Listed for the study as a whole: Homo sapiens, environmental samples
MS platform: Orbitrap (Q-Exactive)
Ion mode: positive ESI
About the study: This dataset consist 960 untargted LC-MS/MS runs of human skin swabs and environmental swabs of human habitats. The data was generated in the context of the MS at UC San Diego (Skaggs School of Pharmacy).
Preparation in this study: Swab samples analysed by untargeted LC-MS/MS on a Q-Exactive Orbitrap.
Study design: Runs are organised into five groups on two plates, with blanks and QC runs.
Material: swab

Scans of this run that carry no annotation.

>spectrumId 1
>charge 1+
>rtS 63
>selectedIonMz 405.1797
m/z Intensität
181.0525 14
188.0708 72
199.0642 40
205.0975 28
217.0748 64
227.0584 22
227.0945 13
245.0697 100
246.0767 13
263.0838 14
$$$$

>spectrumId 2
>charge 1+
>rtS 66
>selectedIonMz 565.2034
m/z Intensität
118.0664 1
144.0825 3
146.0601 15
147.0643 1
159.0940 2
188.0469 4
188.0706 100
189.0739 14
205.0970 31
206.1005 4
$$$$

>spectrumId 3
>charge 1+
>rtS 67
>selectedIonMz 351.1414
m/z Intensität
114.0926 1
120.0825 4
136.0772 3
143.1181 6
182.0835 1
216.0575 3
219.0562 1
263.0824 1
307.1114 3
351.1410 100
$$$$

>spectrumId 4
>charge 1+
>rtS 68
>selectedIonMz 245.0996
m/z Intensität
115.0868 12
124.0885 7
146.0603 9
151.0754 10
187.0988 10
188.0707 33
199.0642 26
217.0746 38
227.0593 8
245.0993 100
$$$$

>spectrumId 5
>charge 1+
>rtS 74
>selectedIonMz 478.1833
m/z Intensität
113.0725 10
115.0880 8
151.0411 10
159.0764 100
160.0815 4
176.1030 78
177.1082 4
303.0548 3
303.0914 16
304.0933 2
$$$$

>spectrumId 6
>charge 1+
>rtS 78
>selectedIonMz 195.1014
m/z Intensität
89.0602 80
107.0859 40
109.0650 38
135.0441 35
135.0805 35
137.0599 46
149.0961 38
151.0755 29
177.0907 36
195.1041 100
$$$$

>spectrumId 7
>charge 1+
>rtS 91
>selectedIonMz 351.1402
m/z Intensität
120.0823 10
139.0405 6
163.0287 5
166.0882 9
219.0559 3
223.1126 4
257.0715 6
263.0843 8
307.1103 10
351.1388 100
$$$$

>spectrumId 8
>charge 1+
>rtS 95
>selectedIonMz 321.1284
m/z Intensität
86.0613 9
87.0454 6
99.0454 7
139.0405 7
207.0574 8
233.0733 7
277.0961 11
280.1801 15
303.1410 100
304.1444 16
$$$$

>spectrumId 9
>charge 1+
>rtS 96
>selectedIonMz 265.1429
m/z Intensität
119.0857 60
135.0805 92
159.1168 49
161.0960 53
175.0753 100
175.1142 54
187.1116 64
201.1272 57
203.1064 66
247.1327 73
$$$$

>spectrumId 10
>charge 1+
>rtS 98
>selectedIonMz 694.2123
m/z Intensität
139.0390 100
140.0425 8
179.0343 8
259.0644 10
283.0595 30
287.0548 17
299.0553 13
301.0700 23
421.0913 16
439.1001 13
$$$$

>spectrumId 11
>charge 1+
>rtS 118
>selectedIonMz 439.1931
m/z Intensität
123.0443 3
163.0298 3
207.0568 2
219.0572 2
239.0403 2
263.0847 3
307.1104 3
351.1396 3
395.1597 3
439.1920 100
$$$$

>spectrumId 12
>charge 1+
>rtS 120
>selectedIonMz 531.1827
m/z Intensität
86.0975 3
123.0452 5
139.0402 2
167.0723 2
181.0514 3
203.1395 14
215.1417 2
227.0943 7
459.2201 2
531.1830 100
$$$$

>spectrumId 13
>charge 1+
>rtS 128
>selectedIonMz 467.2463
m/z Intensität
139.0406 16
287.1248 28
449.1774 100
450.1800 24
$$$$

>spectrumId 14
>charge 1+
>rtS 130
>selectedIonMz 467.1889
m/z Intensität
106.0303 20
124.0410 29
151.0408 19
183.0677 22
184.0757 20
287.1251 33
449.1772 100
450.1890 30
$$$$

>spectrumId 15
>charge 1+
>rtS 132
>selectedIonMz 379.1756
m/z Intensität
361.1648 16
362.1676 4
363.1654 1
379.1754 100
$$$$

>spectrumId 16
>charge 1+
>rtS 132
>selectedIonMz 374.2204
m/z Intensität
77.0059 21
95.0164 65
145.0679 100
146.0700 9
147.0471 43
189.0941 32
191.0735 7
233.1202 14
321.1725 23
322.1752 6
$$$$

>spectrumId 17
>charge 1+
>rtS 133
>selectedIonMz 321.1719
m/z Intensität
77.0060 25
95.0164 100
96.0155 5
121.0317 5
145.0679 54
146.0699 5
147.0472 26
165.0577 3
189.0941 13
250.0778 6
$$$$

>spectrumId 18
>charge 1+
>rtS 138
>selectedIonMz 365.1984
m/z Intensität
77.0060 26
95.0164 100
96.0155 6
121.0318 9
145.0680 41
147.0472 56
165.0578 7
189.0941 13
191.0733 5
234.1236 27
$$$$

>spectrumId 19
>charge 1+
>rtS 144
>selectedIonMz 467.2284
m/z Intensität
449.2174 10
450.2201 3
451.2193 1
467.2283 100
$$$$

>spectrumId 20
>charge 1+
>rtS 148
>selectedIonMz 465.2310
m/z Intensität
86.0976 1
137.0617 1
177.0676 5
181.0520 2
407.2331 2
419.2264 1
425.1905 1
449.1266 3
449.2265 2
465.2304 100
$$$$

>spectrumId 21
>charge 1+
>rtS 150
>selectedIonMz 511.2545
m/z Intensität
151.0389 2
170.0569 1
181.0494 15
199.0601 1
253.0865 1
295.1327 1
325.0917 1
493.2430 7
494.2463 3
511.2544 100
$$$$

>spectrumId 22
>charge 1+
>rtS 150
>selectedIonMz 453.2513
m/z Intensität
77.0060 23
95.0164 100
100.1125 12
121.0318 12
145.0679 20
147.0472 88
165.0577 11
191.0732 13
209.1648 13
435.3329 13
$$$$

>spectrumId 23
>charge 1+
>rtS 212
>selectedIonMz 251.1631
m/z Intensität
93.0704 14
107.0859 9
109.0651 7
123.0806 8
125.0964 11
133.1012 11
151.1117 8
175.1118 8
233.1530 8
251.1618 100
$$$$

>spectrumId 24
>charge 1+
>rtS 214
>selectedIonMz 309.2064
m/z Intensität
99.0445 64
107.0858 41
110.0716 39
123.0806 52
125.0962 42
127.1119 40
163.1117 51
205.1222 42
291.2003 53
309.2091 100
$$$$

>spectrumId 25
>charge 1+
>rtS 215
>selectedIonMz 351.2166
m/z Intensität
93.0703 13
99.0446 16
101.0601 36
107.0859 15
149.0961 15
183.1017 15
209.1169 13
293.1743 21
333.2058 16
351.2146 100
$$$$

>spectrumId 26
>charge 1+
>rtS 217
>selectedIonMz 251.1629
m/z Intensität
85.0654 14
93.0704 24
107.0859 11
123.0806 15
125.0962 11
133.1012 22
151.1118 15
169.1222 20
233.1533 13
251.1621 100
$$$$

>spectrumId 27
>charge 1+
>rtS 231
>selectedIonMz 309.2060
m/z Intensität
93.0704 72
95.0860 70
99.0445 95
107.0859 95
123.0806 75
125.0961 94
149.0961 64
151.1118 72
291.1945 100
309.2096 84
$$$$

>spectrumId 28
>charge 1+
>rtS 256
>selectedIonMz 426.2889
m/z Intensität
95.0860 2
109.1015 2
183.1742 3
184.1776 2
240.2320 100
241.2352 67
242.2381 35
243.2407 5
426.2896 4
$$$$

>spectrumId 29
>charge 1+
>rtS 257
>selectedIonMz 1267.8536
m/z Intensität
183.1741 1
240.2318 100
241.2351 14
423.2883 30
424.2912 6
845.5695 5
846.5719 3
$$$$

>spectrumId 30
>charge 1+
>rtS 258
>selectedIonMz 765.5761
m/z Intensität
183.1742 1
240.2319 100
241.2352 17
343.2951 11
344.2983 3
$$$$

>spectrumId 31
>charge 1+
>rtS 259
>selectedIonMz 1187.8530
m/z Intensität
240.2319 100
241.2352 15
343.2952 20
344.2983 4
423.2885 1
$$$$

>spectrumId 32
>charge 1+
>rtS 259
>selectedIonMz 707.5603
m/z Intensität
126.0527 21
240.2319 11
241.2353 2
262.2139 23
263.2172 4
299.3055 2
307.2716 24
308.2748 5
365.2773 100
366.2804 23
$$$$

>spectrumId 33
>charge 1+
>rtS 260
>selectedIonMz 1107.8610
m/z Intensität
240.2320 100
241.2353 15
343.2952 24
344.2985 5
$$$$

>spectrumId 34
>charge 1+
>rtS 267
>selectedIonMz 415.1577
m/z Intensität
192.9478 12
210.9582 25
255.1264 7
333.1018 8
337.0987 9
351.1145 81
352.1176 16
369.1252 100
370.1284 20
387.1357 17
$$$$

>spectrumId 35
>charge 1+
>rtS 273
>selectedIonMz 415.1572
m/z Intensität
192.9478 12
210.9584 23
255.1264 7
333.1043 7
337.0993 8
351.1146 76
352.1179 14
369.1252 100
370.1284 19
387.1357 16
$$$$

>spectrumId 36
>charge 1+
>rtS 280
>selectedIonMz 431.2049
m/z Intensität
81.0341 3
83.0497 3
107.0859 3
111.0444 4
129.0547 3
133.0649 100
134.0682 13
297.1331 4
298.2739 26
299.2772 7
$$$$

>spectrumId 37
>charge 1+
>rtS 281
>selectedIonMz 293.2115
m/z Intensität
81.0705 79
93.0704 83
95.0860 93
99.0809 68
107.0858 84
109.1015 69
151.1117 100
275.2000 89
277.2201 70
293.2151 79
$$$$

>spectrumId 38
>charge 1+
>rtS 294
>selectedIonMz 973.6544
m/z Intensität
268.2633 100
269.2666 17
371.3265 11
372.3297 3
$$$$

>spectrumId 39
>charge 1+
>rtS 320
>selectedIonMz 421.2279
m/z Intensität
89.0603 5
95.0860 3
146.9818 16
221.0549 5
240.2321 31
320.2947 4
321.1437 13
341.2662 100
342.2694 25
421.2322 41
$$$$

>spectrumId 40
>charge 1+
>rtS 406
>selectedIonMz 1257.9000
m/z Intensität
93.9734 3
118.8627 3
485.1823 3
556.3988 3
983.7147 3
1096.1708 3
1131.7219 3
1257.8971 100
$$$$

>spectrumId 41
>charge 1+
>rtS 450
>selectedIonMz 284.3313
m/z Intensität
80.9494 11
111.0929 1
148.9837 2
233.9042 4
240.1973 3
240.2364 100
241.2355 9
243.1379 2
253.0883 2
261.8973 3
$$$$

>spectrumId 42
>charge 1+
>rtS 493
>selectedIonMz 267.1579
m/z Intensität
84.9607 6
95.0869 6
99.0450 10
209.1192 5
216.8909 54
220.9056 20
234.9012 30
244.8857 100
245.8904 17
267.1566 50
$$$$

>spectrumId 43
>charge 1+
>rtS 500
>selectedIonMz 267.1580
m/z Intensität
84.9607 6
99.0450 7
149.0978 7
206.9078 7
216.8908 68
220.9079 6
234.9015 35
244.8858 100
245.8896 11
267.1562 41
$$$$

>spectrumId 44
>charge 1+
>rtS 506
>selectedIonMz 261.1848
m/z Intensität
84.9609 20
149.0247 18
202.2128 6
205.1244 18
237.9083 59
255.9230 7
261.1847 100
$$$$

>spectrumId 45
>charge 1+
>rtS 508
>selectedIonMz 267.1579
m/z Intensität
93.0708 7
95.0864 7
99.0451 7
216.8911 59
220.9091 10
234.9013 38
244.8859 100
245.0505 8
245.8892 16
267.1565 63
$$$$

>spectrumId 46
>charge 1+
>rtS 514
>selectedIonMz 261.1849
m/z Intensität
84.9612 19
116.0539 5
149.0249 19
161.1608 5
205.1247 8
237.9091 43
261.1849 100
$$$$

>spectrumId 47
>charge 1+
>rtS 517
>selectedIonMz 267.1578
m/z Intensität
95.0865 9
99.0456 9
209.1195 10
216.8945 58
220.9091 8
234.9053 30
244.8856 96
245.8892 11
249.1497 9
267.1563 100
$$$$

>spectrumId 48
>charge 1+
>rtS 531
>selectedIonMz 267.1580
m/z Intensität
89.0605 7
99.0455 22
209.1188 6
216.8944 48
220.9089 8
234.9057 27
244.8856 85
245.8902 11
249.1511 9
267.1565 100
$$$$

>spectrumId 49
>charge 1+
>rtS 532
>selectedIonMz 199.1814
m/z Intensität
100.0763 27
128.9509 100
135.9471 34
140.0468 26
146.9614 67
153.9560 27
158.9614 39
177.9567 24
194.9435 36
199.1807 35
$$$$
